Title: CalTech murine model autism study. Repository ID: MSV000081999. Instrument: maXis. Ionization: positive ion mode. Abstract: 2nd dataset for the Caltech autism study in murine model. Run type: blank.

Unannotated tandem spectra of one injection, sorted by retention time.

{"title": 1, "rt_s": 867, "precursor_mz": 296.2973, "x": [83.0877, 90.9769, 97.1022, 111.1204, 119.0832, 139.1419, 171.1375, 179.0647, 179.0969, 188.0768, 226.9605, 235.1351, 237.1408, 257.1133], "rel_int": [82, 80, 65, 70, 55, 42, 65, 88, 45, 53, 55, 60, 75, 100]}

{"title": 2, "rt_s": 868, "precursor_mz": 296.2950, "x": [83.0866, 85.0953, 111.1126, 125.0986, 195.0970, 221.1117, 223.0947, 227.0928, 237.1011, 249.9545, 254.2836, 280.9262, 294.2959, 296.2950], "rel_int": [10, 16, 9, 8, 13, 7, 8, 8, 6, 8, 12, 6, 13, 100]}

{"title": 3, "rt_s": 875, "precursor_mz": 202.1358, "x": [120.0205, 120.0556, 122.0544, 142.0535, 143.0822, 143.9695, 150.9713, 173.0878, 177.9560, 186.0792, 202.1332], "rel_int": [13, 81, 20, 11, 11, 7, 6, 5, 8, 12, 100]}

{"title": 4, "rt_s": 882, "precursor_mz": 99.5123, "x": [77.9987, 83.9945, 87.0031, 88.0028, 89.0012, 93.9542, 96.0092, 97.0104, 97.0367], "rel_int": [21, 22, 68, 48, 17, 12, 62, 100, 17]}

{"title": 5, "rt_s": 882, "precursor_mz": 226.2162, "x": [83.0855, 90.9758, 114.0897, 117.9790, 118.9698, 125.0668, 126.9672, 141.9550, 141.9809, 143.9581, 145.9552, 154.9746, 155.9810, 158.9622, 161.9681, 178.9195, 179.9573, 179.9811, 181.9555, 183.9599, 184.2075, 184.9829, 185.9884, 186.9535, 186.9789, 201.9737, 202.9678, 226.2139], "rel_int": [6, 11, 7, 19, 5, 6, 6, 7, 5, 22, 5, 6, 8, 10, 43, 5, 6, 18, 8, 11, 22, 20, 13, 5, 8, 33, 12, 100]}

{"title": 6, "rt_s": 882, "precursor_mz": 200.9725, "x": [115.9769, 120.0567, 126.9725, 130.9815, 131.9722, 134.9564, 135.9869, 141.9321, 146.9594, 153.8925, 153.9579, 154.0671, 154.9705, 155.9729, 156.9846, 159.9479, 162.9640, 169.9491, 177.9545, 177.9795, 178.9724, 179.9816, 191.9932, 200.9732], "rel_int": [11, 35, 10, 13, 6, 11, 5, 8, 6, 6, 6, 9, 5, 9, 17, 19, 10, 8, 9, 38, 8, 15, 8, 100]}

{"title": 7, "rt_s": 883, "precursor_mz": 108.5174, "x": [86.0060, 87.0054, 95.0107, 97.0073, 97.9485, 104.0166], "rel_int": [16, 100, 28, 17, 15, 10]}

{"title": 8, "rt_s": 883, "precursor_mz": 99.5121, "x": [74.9385, 77.9996, 78.9980, 87.0037, 88.0043, 89.9523, 90.9450, 92.9478, 96.0101, 97.0095, 98.0083], "rel_int": [5, 9, 7, 36, 28, 6, 6, 4, 6, 100, 5]}

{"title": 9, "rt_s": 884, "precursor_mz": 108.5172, "x": [78.0001, 85.0133, 86.0069, 87.0048, 90.0058, 95.0118, 96.0063, 97.0154, 98.0121, 99.0107, 99.9297, 101.9825, 103.0184, 105.0166, 105.9793, 106.0168, 106.8745], "rel_int": [15, 20, 14, 100, 19, 18, 53, 17, 92, 9, 12, 15, 13, 12, 10, 12, 11]}

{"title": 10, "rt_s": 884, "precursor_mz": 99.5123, "x": [74.9342, 78.0008, 82.9916, 87.0047, 87.0221, 87.0749, 88.0046, 89.0036, 90.0036, 90.9482, 91.9480, 92.9487, 96.0091, 97.0095, 98.0067], "rel_int": [6, 8, 6, 48, 9, 4, 32, 7, 7, 5, 6, 6, 68, 100, 14]}

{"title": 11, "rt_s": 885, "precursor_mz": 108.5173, "x": [86.0063, 87.0037, 94.9940, 95.0121, 96.0091, 98.0180, 98.9504, 99.9479, 101.9376, 106.0165], "rel_int": [14, 100, 9, 15, 39, 17, 7, 8, 8, 12]}

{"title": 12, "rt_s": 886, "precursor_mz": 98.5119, "x": [78.0008, 83.9945, 84.9954, 87.0040, 88.0026, 88.0113, 90.9462, 94.9256, 95.0114, 96.0091, 97.0093], "rel_int": [13, 5, 7, 100, 8, 9, 13, 6, 7, 76, 38]}

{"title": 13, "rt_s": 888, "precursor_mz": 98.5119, "x": [77.9977, 86.0064, 87.0039, 88.0045, 90.9483, 95.0108, 96.0089, 97.0008], "rel_int": [12, 6, 100, 13, 4, 8, 45, 10]}

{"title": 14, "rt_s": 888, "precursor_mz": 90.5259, "x": [77.9989, 79.0172, 87.0036, 88.0046, 88.0242], "rel_int": [8, 3, 100, 10, 2]}

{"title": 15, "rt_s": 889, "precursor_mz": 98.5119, "x": [77.9942, 82.9984, 86.0043, 87.0041, 88.0190, 90.9477, 95.0113, 95.0347, 96.0090, 97.0099], "rel_int": [5, 5, 16, 98, 6, 3, 8, 5, 100, 17]}

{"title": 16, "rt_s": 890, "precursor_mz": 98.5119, "x": [77.9980, 82.9982, 86.0045, 87.0038, 87.0954, 88.0018, 90.9469, 92.9608, 95.0107, 95.8791, 96.0094, 97.0069], "rel_int": [7, 6, 3, 100, 3, 2, 7, 3, 11, 2, 85, 4]}

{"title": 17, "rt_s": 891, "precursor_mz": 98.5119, "x": [78.0000, 86.0036, 87.0041, 87.0839, 90.9487, 96.0093, 96.0919, 97.0086], "rel_int": [9, 5, 100, 2, 7, 92, 2, 8]}

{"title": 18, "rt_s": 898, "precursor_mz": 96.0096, "x": [77.0033, 77.9987, 81.9367, 85.0070, 85.8883, 86.0059, 87.0037, 88.9518, 89.9639, 90.9464, 94.0116, 94.0643, 96.0097], "rel_int": [6, 8, 3, 9, 4, 50, 100, 3, 5, 8, 4, 10, 42]}

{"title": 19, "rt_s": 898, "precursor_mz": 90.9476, "x": [77.9987, 87.0044, 88.0242, 90.9477], "rel_int": [11, 100, 3, 19]}

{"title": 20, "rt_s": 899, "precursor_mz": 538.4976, "x": [152.0378, 169.9529, 172.8752, 188.9131, 196.8804, 261.9983, 266.9196, 279.8957, 281.1025, 321.9259, 322.9175, 333.1598, 336.8089, 366.7623, 368.7415, 454.9590, 463.7583, 475.0782, 478.7053, 493.1155, 494.1303, 498.4973, 507.4987, 509.9980, 513.1279, 514.1185, 519.0043, 526.9952], "rel_int": [15, 15, 15, 26, 15, 16, 15, 15, 15, 18, 17, 15, 17, 14, 16, 18, 15, 21, 15, 49, 19, 17, 100, 21, 15, 22, 45, 24]}

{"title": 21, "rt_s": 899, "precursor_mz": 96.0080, "x": [77.9968, 86.0061, 87.0038, 87.1228, 88.9528, 90.9489, 94.0613, 96.0094], "rel_int": [4, 21, 100, 5, 3, 10, 4, 76]}

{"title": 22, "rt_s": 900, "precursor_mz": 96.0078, "x": [77.0016, 77.9987, 85.0077, 86.0070, 87.0043, 88.9523, 90.9486, 94.0155, 96.0093], "rel_int": [2, 12, 2, 48, 100, 4, 13, 3, 42]}

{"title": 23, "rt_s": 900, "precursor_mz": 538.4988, "x": [83.0462, 115.9591, 130.0885, 180.9949, 204.8505, 234.8063, 253.9137, 262.9190, 278.8792, 308.8123, 335.1680, 336.8037, 336.8362, 367.8354, 388.7154, 415.7703, 442.4820, 490.7627, 496.7344, 498.4939, 507.4968, 510.0018, 510.9026, 513.1027, 519.0081, 526.9873, 527.0229, 528.3697], "rel_int": [12, 11, 14, 12, 11, 15, 15, 11, 10, 11, 14, 12, 18, 15, 13, 15, 12, 13, 19, 11, 25, 100, 22, 11, 75, 11, 17, 11]}

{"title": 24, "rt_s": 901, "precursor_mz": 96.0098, "x": [78.0003, 86.0077, 87.0055, 89.0107, 90.9483, 94.0151, 94.0638, 96.0102], "rel_int": [7, 36, 100, 2, 5, 4, 5, 43]}
